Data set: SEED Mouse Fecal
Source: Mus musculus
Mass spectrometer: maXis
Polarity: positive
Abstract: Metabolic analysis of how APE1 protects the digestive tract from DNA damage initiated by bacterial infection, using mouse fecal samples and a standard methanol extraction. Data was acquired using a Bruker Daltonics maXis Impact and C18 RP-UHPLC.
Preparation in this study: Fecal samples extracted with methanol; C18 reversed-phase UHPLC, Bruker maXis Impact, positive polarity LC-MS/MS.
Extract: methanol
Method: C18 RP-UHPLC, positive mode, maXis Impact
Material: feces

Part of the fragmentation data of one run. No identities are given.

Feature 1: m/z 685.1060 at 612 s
115.0691	54
117.0846	100
157.1145	49
175.1234	58
233.1624	47
347.1860	45
359.2041	47
380.2274	44
388.2227	69
389.2298	62
405.2261	59
409.2463	69
417.2414	82
438.2641	78
446.2619	98
447.2717	96
475.2801	77
504.2983	71
505.3085	68
533.3203	51
563.3448	45
628.7280	44

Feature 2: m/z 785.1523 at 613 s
99.0754	1
115.0691	1
117.0850	1
133.0781	1
157.1128	1
175.1235	1
389.2259	1
447.2655	1
469.2682	1
498.2851	1
505.3029	1
563.3441	1
621.3816	1
679.4233	1
737.4616	1
770.1448	1
770.4702	1
785.1513	100

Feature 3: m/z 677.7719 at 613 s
87.0409	1
108.0817	1
115.0716	1
117.0871	3
157.1163	1
175.1269	2
233.1661	1
361.2067	1
371.2277	1
389.2368	2
395.2386	1
447.2772	2
453.2785	1
505.3167	1
563.3578	1
621.3961	1
674.9167	6
675.1675	9
675.4177	8
675.6681	5
675.9201	2
677.7675	100

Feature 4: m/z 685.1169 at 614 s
117.0871	91
175.1274	82
380.2327	56
388.2305	60
389.2376	80
405.2313	52
409.2523	66
417.2496	76
438.2715	76
446.2700	89
446.7698	44
447.2772	100
463.2704	47
467.2920	58
475.2883	99
496.3137	46
504.3088	86
504.8114	42
505.3160	61
533.3276	56
563.3585	45
621.3956	43

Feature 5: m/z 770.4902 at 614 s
99.0771	1
115.0705	1
117.0866	1
133.0811	1
157.1169	1
175.1269	1
233.1670	1
447.2700	1
505.3056	1
563.3489	1
621.3933	1
679.4327	1
766.9728	1
767.4800	1
770.4892	100

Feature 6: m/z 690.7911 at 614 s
99.0768	40
115.0706	36
117.0865	68
175.1265	42
388.2309	43
389.2378	62
405.2312	51
417.2506	53
438.2714	35
446.2690	67
447.2774	73
467.2922	36
475.2882	58
504.3101	39
505.3157	62
563.3568	72
621.3965	64
637.3890	39
679.4382	61
687.0988	74
687.4343	100
687.7693	68

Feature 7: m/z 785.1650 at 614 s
99.0775	1
115.0713	1
117.0868	1
133.0813	1
175.1271	1
389.2343	1
409.2533	1
411.2321	1
447.2755	1
469.2721	1
498.2898	1
505.3113	1
527.3120	1
556.3326	1
563.3547	1
585.3528	1
614.3711	1
621.3929	1
679.4365	1
737.4738	1
770.4863	1
785.1645	100

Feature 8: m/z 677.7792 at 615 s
117.0885	1
175.1293	1
361.2133	1
389.2425	1
409.2589	1
419.2529	1
424.2632	1
447.2834	2
453.2844	1
467.2956	1
477.2931	1
482.3036	1
505.3246	1
563.3666	1
621.4056	1
651.4170	1
674.9255	3
675.1755	4
675.4263	3
675.6766	2
675.9272	1
677.7775	100

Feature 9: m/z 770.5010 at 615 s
99.0784	1
115.0734	1
117.0885	1
133.0829	1
157.1188	1
175.1291	1
389.2334	1
447.2753	1
505.3149	1
534.3264	1
563.3544	1
621.3967	1
679.4427	1
737.4874	1
755.4775	1
770.5002	100

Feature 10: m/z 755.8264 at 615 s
99.0786	1
115.0727	1
117.0882	2
133.0829	1
157.1192	1
175.1296	1
233.1693	1
389.2438	1
447.2847	1
563.3609	1
737.4885	1
755.8249	100

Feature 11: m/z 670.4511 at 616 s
117.0888	88
175.1295	66
233.1696	44
361.2116	50
366.2227	47
380.2371	56
389.2431	83
395.2425	78
409.2577	87
419.2521	84
424.2646	100
424.7642	44
438.2779	82
447.2839	88
453.2839	98
467.3006	47
477.2959	44
482.3047	85
482.8027	45
505.3262	60
511.3260	57
563.3640	46

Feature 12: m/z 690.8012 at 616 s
117.0889	27
123.0396	20
380.2378	22
388.2340	20
389.2433	36
405.2403	19
409.2567	21
417.2538	25
438.2750	22
446.2760	31
447.2823	41
467.2973	18
475.2955	24
504.3142	24
505.3248	43
563.3643	27
621.4045	33
679.4501	31
687.1096	71
687.4428	100
687.7795	73
688.1161	20
